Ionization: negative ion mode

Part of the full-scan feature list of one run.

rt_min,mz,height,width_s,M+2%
17.23,173.085,3.0e0,11,-
17.24,294.186,8.1e0,9,-
17.24,169.876,7.1e0,15,-
17.24,789.212,4.1e0,9,-
17.26,137.021,4.1e0,6,-
17.28,144.924,1.4e1,9,-
17.28,168.984,6.1e0,4,-
17.28,113.251,6.1e0,10,-
17.28,299.273,3.0e0,6,-
17.29,201.859,1.2e1,8,-
17.29,146.883,2.0e0,10,-
17.31,178.847,1.0e1,7,-
17.31,184.868,5.1e0,6,-
17.31,116.416,4.1e0,8,-
17.31,117.025,4.1e0,5,-
17.31,116.595,3.0e0,5,-
17.31,115.798,3.0e0,7,-
17.34,144.885,9.1e0,11,-
17.34,637.163,5.1e0,7,-
17.34,176.846,4.1e0,4,-
17.34,113.256,4.1e0,8,-
17.36,132.928,1.5e1,13,-
17.36,790.208,4.1e0,11,-
17.38,180.991,4.1e0,9,-
17.40,134.896,1.0e1,7,-
17.41,925.244,2.2e1,22,-
17.41,114.991,4.1e0,10,-
17.41,113.574,3.0e0,16,-
17.41,117.833,2.0e0,11,-
17.43,262.787,4.1e0,14,-
17.45,166.995,9.1e0,5,-
17.45,294.191,8.9e0,5,-
17.45,637.141,6.1e0,6,-
17.45,136.900,5.1e0,8,-
17.46,135.907,5.1e0,9,-
17.48,118.996,5.1e0,10,-
17.50,118.928,1.1e1,37,-
17.50,789.231,3.0e0,4,-
17.51,113.149,3.0e0,5,-
17.53,113.106,3.0e0,8,-
17.55,926.243,1.5e1,6,-
17.55,927.277,6.1e0,5,-
17.57,111.009,4.1e0,9,-
17.57,184.873,3.0e0,7,-
17.58,318.982,6.4e0,14,-
17.60,714.203,8.1e0,9,-
17.60,128.040,6.1e0,8,-
17.60,353.193,4.1e0,6,-
17.62,116.188,1.5e1,11,-
17.63,139.947,7.1e0,12,-
17.63,174.002,7.1e0,9,-
17.63,113.252,6.5e0,14,-
17.65,158.914,2.4e1,5,-
17.65,113.992,1.1e1,14,-
17.65,169.876,1.0e1,11,-
17.65,125.926,4.1e0,7,-
17.68,333.946,1.2e1,4,-
17.68,768.876,1.0e1,9,-
17.70,925.260,1.8e1,8,-
17.72,144.925,2.4e1,12,-
17.72,808.829,2.3e1,10,-
17.72,892.819,1.9e1,7,-
17.72,778.832,1.7e1,5,-
17.72,174.002,7.1e0,9,-
17.74,552.867,1.5e1,7,-
17.77,688.843,1.9e1,7,-
17.77,621.871,1.1e1,5,-
17.89,561.698,1.3e1,4,-
17.91,175.874,1.3e1,6,-
17.92,174.876,2.0e1,7,-
17.92,669.626,1.6e1,6,-
17.94,846.520,1.6e1,9,-
17.96,278.858,1.8e1,7,-
17.97,808.476,1.5e1,6,-
17.99,381.754,2.1e1,10,-
18.01,646.630,2.3e1,10,-
18.01,874.487,2.2e1,8,-
18.01,709.510,1.9e1,7,-
18.01,145.896,1.6e1,11,-
18.03,142.901,2.0e1,13,-
18.03,672.582,2.0e1,7,-
18.04,593.593,2.5e1,6,-
18.04,219.833,2.3e1,10,-
18.04,475.658,1.9e1,8,-
18.04,355.716,1.8e1,9,-
18.06,261.830,2.1e1,11,-
18.08,184.892,2.3e1,6,-
18.08,189.890,2.1e1,9,-
18.11,591.585,2.5e1,10,-
18.11,443.694,1.9e1,11,-
18.11,330.760,1.9e1,9,-
18.11,192.892,1.9e1,7,-
18.13,558.627,2.1e1,9,-
18.13,140.904,1.9e1,17,-
18.13,551.605,1.5e1,8,-
18.14,247.817,2.3e1,12,-
18.16,140.900,2.3e1,20,-
18.16,550.602,2.2e1,8,-
18.16,137.010,2.1e1,30,-
18.16,298.792,2.1e1,17,-
18.16,407.712,1.9e1,14,-
18.16,659.511,1.5e1,7,-
18.16,507.615,1.5e1,7,-
18.18,145.900,1.4e1,11,-
18.20,215.827,2.2e1,15,-
18.20,148.902,2.0e1,24,-
18.20,624.571,1.7e1,8,-
18.20,356.728,1.6e1,7,-
18.20,187.893,1.6e1,15,-
18.20,261.836,1.6e1,12,-
18.21,554.633,1.1e1,4,-
18.23,235.925,1.7e1,11,-
18.23,481.682,1.4e1,14,-
18.23,231.818,1.4e1,18,-
18.23,396.842,1.2e1,6,-
18.25,392.826,2.0e1,11,-
18.25,350.870,1.3e1,7,-
18.26,361.716,2.4e1,11,-
18.26,274.865,1.3e1,16,-
18.26,664.529,1.1e1,9,-
18.26,706.561,1.1e1,9,-
18.28,402.719,2.1e1,9,-
18.28,782.468,1.7e1,7,-
18.28,214.826,1.6e1,16,-
18.31,518.688,1.4e1,5,-
18.31,256.828,1.3e1,17,-
18.33,512.617,1.0e1,10,-
18.33,542.720,9.2e0,10,-
18.33,230.823,9.1e0,7,-
18.35,566.639,1.6e1,5,-
18.37,247.939,2.4e1,14,-
18.37,459.775,1.2e1,11,-
18.38,237.866,1.0e1,7,-
18.38,506.609,8.1e0,9,-
18.40,534.710,9.5e0,9,-
18.42,363.715,1.6e1,7,-
18.42,103.924,1.4e1,3,-
18.42,414.744,1.1e1,12,-
18.43,390.835,1.5e1,9,-
18.43,216.836,1.4e1,7,-
18.43,247.818,1.2e1,9,-
18.43,246.820,1.1e1,8,-
18.43,420.743,1.1e1,17,-
18.45,190.890,1.6e1,45,-
18.45,189.891,1.1e1,8,-
18.47,357.724,1.4e1,12,-
18.47,402.724,1.3e1,7,-
18.48,396.837,1.4e1,9,-
18.48,446.673,1.1e1,6,-
18.48,257.831,9.3e0,9,-
18.50,448.683,1.3e1,10,-
18.52,394.828,1.6e1,10,-
18.52,187.889,1.3e1,24,-
18.54,103.920,1.2e1,9,-
18.54,259.825,1.2e1,9,-
18.55,215.833,1.3e1,6,-
18.57,261.829,9.1e0,11,-
18.60,393.845,1.3e1,9,-
18.60,685.625,6.1e0,9,-
18.64,144.899,2.1e1,12,-
18.64,242.869,4.6e0,5,-
18.64,508.664,4.2e0,6,-
18.65,299.789,1.7e1,17,-
18.65,218.835,1.5e1,7,-
18.65,220.830,1.2e1,8,-
18.67,358.719,1.4e1,13,-
18.67,184.894,7.1e0,8,-
18.69,521.660,9.1e0,8,-
18.69,407.701,5.3e0,9,-
18.71,479.673,1.0e1,10,-
18.71,537.746,9.9e0,6,-
18.72,688.618,4.1e0,8,-
18.74,402.714,1.4e1,9,-
18.74,344.864,1.1e1,16,-
18.74,145.902,9.4e0,5,-
18.76,298.801,2.1e1,11,-
18.76,362.723,1.6e1,6,-
18.77,214.829,1.2e1,10,-
18.79,357.718,9.1e0,12,-
18.81,670.565,7.1e0,7,-
18.81,604.598,7.1e0,6,-
18.81,256.831,5.7e0,6,-
18.81,264.816,5.1e0,13,-
18.81,368.707,5.1e0,12,-
18.81,504.644,4.1e0,6,-
18.82,140.897,1.3e1,7,-
18.82,492.736,1.1e1,7,-
18.82,361.726,1.0e1,6,-
18.82,646.685,4.1e0,13,-
18.84,405.720,8.1e0,11,-
18.84,253.829,8.1e0,9,-
18.84,186.890,7.1e0,18,-
18.86,542.736,1.0e1,12,-
18.88,145.902,9.1e0,9,-
18.89,146.939,1.5e1,12,-
18.89,457.800,6.1e0,10,-
18.91,352.862,1.8e1,10,-
18.91,451.692,1.3e1,7,-
18.91,421.745,5.1e0,12,-
18.93,303.791,2.5e1,7,-
18.93,309.853,5.1e0,10,-
18.94,456.680,6.1e0,7,-
18.94,484.671,6.1e0,7,-
18.96,298.797,1.4e1,7,-
18.96,218.838,1.2e1,7,-
18.96,527.704,9.1e0,5,-
18.96,641.568,3.0e0,10,-
18.98,394.834,2.1e1,11,-
18.98,219.840,1.4e1,9,-
18.98,184.892,8.1e0,10,-
18.98,529.683,7.1e0,10,-
18.98,214.829,7.1e0,8,-
18.99,235.927,6.1e0,8,-
18.99,500.715,4.1e0,9,-
19.01,422.784,1.0e1,11,-
19.03,144.899,1.5e1,15,-
19.03,457.776,6.1e0,6,-
19.03,357.721,6.1e0,10,-
19.03,465.770,5.5e0,6,-
19.05,188.884,8.5e0,7,-
19.05,429.802,5.8e0,9,-
19.06,364.732,1.2e1,11,-
19.06,367.718,4.1e0,12,-
19.08,308.790,2.3e1,12,-
19.08,680.581,5.6e0,6,-
19.08,641.568,3.0e0,10,-
19.10,247.943,2.1e1,11,-
19.10,401.719,7.1e0,14,-
19.10,537.769,5.1e0,8,-
19.11,303.796,2.3e1,14,-
19.11,146.902,2.1e1,20,-
19.11,299.796,1.4e1,17,-
19.11,148.902,1.3e1,8,-
19.13,140.901,1.5e1,14,-
19.13,102.950,1.3e1,18,-
19.13,396.840,1.1e1,7,-
19.13,116.926,5.1e0,4,-
19.15,190.927,9.1e0,16,-
19.15,361.726,8.8e0,7,-
19.16,146.935,1.5e1,9,-
19.16,216.834,1.1e1,7,-
19.16,298.798,1.1e1,5,-
19.16,239.908,8.1e0,6,-
19.16,517.614,3.3e0,7,-
19.20,142.898,1.0e1,13,-
19.20,449.678,7.1e0,5,-
19.20,550.639,4.1e0,11,-
19.20,238.878,4.1e0,7,-
19.22,414.755,7.1e0,6,-
19.23,490.770,4.1e0,10,-
19.25,322.762,6.1e0,8,-
19.27,760.496,4.1e0,5,-
19.28,300.798,2.3e1,8,-
19.28,220.833,1.8e1,11,-
19.28,189.885,7.1e0,8,-
19.28,249.814,3.0e0,10,-
19.30,394.838,1.5e1,9,-
19.30,346.784,4.1e0,4,-
19.30,447.835,3.0e0,10,-
19.32,219.837,1.0e1,8,-
19.32,416.777,9.1e0,6,-
19.32,296.794,9.1e0,7,-
19.32,116.926,7.1e0,5,-
19.33,447.692,8.1e0,7,-
19.35,220.829,1.5e1,8,-
19.35,361.719,1.3e1,9,-
19.35,358.744,6.1e0,8,-
19.35,440.681,4.1e0,13,-
19.37,454.689,9.1e0,12,-
19.37,410.743,8.1e0,7,-
19.39,542.737,7.1e0,4,-
19.39,531.666,5.1e0,9,-
